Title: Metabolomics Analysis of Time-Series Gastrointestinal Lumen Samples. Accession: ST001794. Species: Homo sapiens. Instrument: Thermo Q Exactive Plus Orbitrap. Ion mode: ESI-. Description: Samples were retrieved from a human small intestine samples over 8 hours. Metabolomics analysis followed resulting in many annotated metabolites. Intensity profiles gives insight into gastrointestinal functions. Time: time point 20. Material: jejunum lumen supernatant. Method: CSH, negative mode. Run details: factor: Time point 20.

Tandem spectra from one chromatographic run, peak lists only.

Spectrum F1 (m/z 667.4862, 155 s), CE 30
(281.247,100);
(363.250,32);
(585.484,32)

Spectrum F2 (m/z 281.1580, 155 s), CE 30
(70.310,100)

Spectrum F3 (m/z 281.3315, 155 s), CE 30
(70.310,100)

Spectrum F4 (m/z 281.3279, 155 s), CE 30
(281.173,1);
(281.247,100);
(281.323,1);
(281.341,1)

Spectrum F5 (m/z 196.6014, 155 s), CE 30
(71.043,84);
(75.928,79);
(93.115,93);
(97.062,80);
(108.102,85);
(110.005,86);
(112.137,78);
(125.032,86);
(153.160,96);
(156.059,94);
(163.213,100);
(185.911,97);
(189.954,92)

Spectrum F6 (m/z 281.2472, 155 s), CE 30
(70.310,1);
(281.247,100)

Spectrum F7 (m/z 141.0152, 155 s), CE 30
(80.633,90);
(134.923,98);
(141.018,100)

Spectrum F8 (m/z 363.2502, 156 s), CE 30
(281.247,100);
(363.250,20)

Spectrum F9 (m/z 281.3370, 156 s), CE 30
(70.310,100);
(197.336,82)

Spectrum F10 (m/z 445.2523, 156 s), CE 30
(141.015,20);
(281.247,100);
(363.250,54)

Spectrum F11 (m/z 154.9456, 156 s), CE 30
(154.946,100)

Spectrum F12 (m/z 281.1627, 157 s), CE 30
(70.310,100);
(197.954,89)
